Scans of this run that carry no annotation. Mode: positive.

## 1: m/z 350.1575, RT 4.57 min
data = {123.1148: 100, 81.0685: 58, 225.1447: 38, 187.1300: 17, 151.1092: 15, 126.0198: 13, 67.0532: 9, 95.0841: 6, 57.0329: 5, 120.0789: 5}

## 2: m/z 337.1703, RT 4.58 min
data = {164.0678: 100, 182.0781: 90, 136.0734: 52, 124.0737: 24, 96.0791: 4}

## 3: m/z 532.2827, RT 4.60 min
data = {126.0199: 100, 478.2541: 63, 335.2310: 48, 460.2433: 44, 479.2570: 41, 208.0603: 27, 496.2639: 23, 514.2739: 18, 353.2413: 17, 95.0839: 16}

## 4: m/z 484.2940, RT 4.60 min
data = {484.2935: 100, 110.0694: 71, 156.0741: 15, 438.2872: 13, 95.0587: 9, 83.0589: 9, 93.0431: 7, 67.0532: 4, 86.0948: 4, 466.2811: 4}

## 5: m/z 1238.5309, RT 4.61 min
data = {126.0199: 100, 335.2309: 85, 478.2540: 82, 460.2433: 55, 531.3004: 48, 208.0602: 32, 514.2748: 22, 235.1443: 22, 317.2209: 22, 353.2415: 21}

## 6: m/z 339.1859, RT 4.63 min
data = {164.0678: 100, 182.0782: 75, 136.0735: 61, 83.0841: 6, 124.0737: 4, 55.0536: 4, 126.0899: 3}

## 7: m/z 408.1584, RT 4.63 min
data = {355.1111: 100, 313.1014: 69, 271.0916: 36, 373.1214: 34, 281.0758: 25, 253.0817: 11, 298.0785: 7, 239.0660: 6, 211.0714: 5, 295.0909: 3}

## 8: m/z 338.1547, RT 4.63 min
data = {124.0737: 100, 164.0678: 53, 338.1538: 51, 182.0782: 43, 125.0817: 38, 210.1090: 30, 136.0735: 29, 165.0715: 21, 183.0817: 16, 96.0792: 13}

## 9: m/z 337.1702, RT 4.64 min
data = {164.0678: 100, 182.0781: 82, 136.0734: 57, 124.0737: 23, 196.0937: 5, 96.0792: 4}

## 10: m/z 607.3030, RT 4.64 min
data = {359.1536: 100, 482.2202: 61, 589.2922: 42, 358.1461: 29, 271.1396: 24, 607.3022: 21, 331.1588: 21, 464.2094: 18, 299.1341: 17, 465.2175: 17}

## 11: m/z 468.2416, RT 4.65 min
data = {344.1668: 100, 468.2410: 76, 285.1548: 49, 70.0640: 28, 343.1592: 22, 211.1191: 21, 212.1272: 13, 225.1346: 12, 271.1395: 11, 269.1235: 10}

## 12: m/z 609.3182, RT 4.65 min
data = {466.2254: 100, 591.3071: 97, 343.1589: 20, 344.1670: 20, 299.1339: 20, 359.1531: 19, 467.2324: 19, 609.3170: 19, 468.2414: 17, 285.1548: 14}

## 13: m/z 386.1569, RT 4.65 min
data = {165.0882: 100, 234.0752: 11, 261.1440: 10, 137.0938: 10, 386.1560: 8, 126.0198: 7, 81.0685: 4, 109.0994: 4, 67.0532: 3, 243.1343: 2}

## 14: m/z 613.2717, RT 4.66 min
data = {462.2589: 100, 126.0198: 61, 480.2693: 57, 498.2795: 43, 337.2466: 36, 319.2365: 20, 209.1289: 20, 516.2891: 17, 227.1391: 15, 199.1447: 14}

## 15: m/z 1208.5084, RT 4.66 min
data = {126.0199: 100, 462.2591: 90, 337.2463: 55, 498.2797: 46, 480.2696: 34, 209.1290: 32, 319.2368: 30, 227.1394: 23, 208.0601: 21, 199.1449: 17}

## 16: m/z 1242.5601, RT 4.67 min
data = {462.2591: 100, 126.0199: 97, 337.2464: 56, 209.1288: 29, 319.2365: 27, 227.1393: 24, 208.0603: 23, 498.2800: 20, 480.2695: 18, 199.1447: 17}

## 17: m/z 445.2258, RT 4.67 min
data = {137.0574: 100, 72.0796: 75, 250.1394: 59, 267.1656: 47, 445.2254: 44, 179.0674: 14, 86.0948: 5, 249.1550: 3, 122.0342: 2, 89.1057: 2}

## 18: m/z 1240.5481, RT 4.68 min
data = {126.0198: 100, 462.2588: 66, 335.2310: 39, 337.2462: 36, 478.2531: 35, 209.1287: 27, 208.0601: 27, 460.2451: 21, 227.1395: 21, 498.2820: 19}

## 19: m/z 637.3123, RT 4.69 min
data = {148.0732: 100, 319.1596: 95, 166.0835: 87, 194.0779: 44, 301.1494: 33, 273.1549: 18, 106.0633: 7, 291.1651: 7, 134.0579: 7, 176.0680: 6}

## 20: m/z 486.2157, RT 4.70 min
data = {349.1331: 100, 138.0891: 59, 345.1382: 53, 182.0781: 45, 168.0628: 32, 108.0426: 32, 361.1327: 25, 124.0738: 13, 273.1187: 12, 164.0678: 9}

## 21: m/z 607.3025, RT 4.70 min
data = {359.1536: 100, 482.2202: 44, 589.2908: 25, 358.1456: 24, 271.1392: 22, 331.1594: 21, 346.1849: 17, 464.2102: 15, 299.1340: 15, 483.2271: 15}

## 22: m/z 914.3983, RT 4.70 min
data = {319.1596: 100, 148.0731: 88, 166.0835: 80, 194.0779: 38, 273.1547: 21, 301.1493: 20, 462.2589: 14, 106.0633: 7, 480.2684: 7, 176.0683: 5}

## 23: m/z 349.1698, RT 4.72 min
data = {224.0879: 100, 164.0678: 84, 178.0833: 13, 206.0772: 3, 81.0683: 3, 136.0734: 3, 108.0789: 2, 67.0532: 2, 135.0658: 2}

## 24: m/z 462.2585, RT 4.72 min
data = {462.2592: 100, 126.0199: 80, 337.2464: 52, 319.2368: 21, 105.0682: 20, 159.1141: 19, 107.0837: 19, 209.1286: 18, 157.0986: 17, 81.0685: 16}

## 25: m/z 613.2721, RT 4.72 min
data = {462.2595: 100, 126.0200: 60, 480.2700: 55, 498.2805: 47, 337.2466: 40, 319.2367: 21, 209.1293: 19, 516.2902: 17, 227.1396: 17, 208.0604: 15}

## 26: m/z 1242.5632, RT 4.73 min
data = {462.2590: 100, 126.0198: 79, 337.2464: 54, 319.2366: 27, 209.1288: 23, 498.2792: 22, 227.1392: 19, 208.0605: 18, 199.1449: 16, 480.2695: 15}

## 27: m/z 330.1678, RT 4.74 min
data = {107.0837: 100, 205.1551: 71, 149.1299: 69, 121.0991: 45, 93.0683: 39, 95.0839: 38, 109.0993: 27, 81.0685: 23, 187.1449: 22, 126.0197: 21}

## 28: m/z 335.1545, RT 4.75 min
data = {257.1239: 100, 303.1286: 79, 229.1295: 30, 285.1184: 15, 228.0848: 5, 166.0836: 5, 212.1034: 5, 201.1354: 5, 148.0730: 5, 122.0581: 4}

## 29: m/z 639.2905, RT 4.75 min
data = {345.1383: 100, 639.2905: 19, 148.0730: 17, 166.0834: 16, 470.2196: 16, 194.0780: 10, 180.0990: 8, 320.1637: 8, 319.1593: 7, 621.2818: 7}

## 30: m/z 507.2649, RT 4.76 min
data = {507.2648: 100, 85.0270: 52, 126.0199: 30, 382.2517: 16, 60.0800: 15, 119.0835: 11, 93.0684: 10, 221.1496: 9, 95.0839: 8, 185.1293: 8}

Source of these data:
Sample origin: Mus musculus
Acquired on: Q Exactive
Study: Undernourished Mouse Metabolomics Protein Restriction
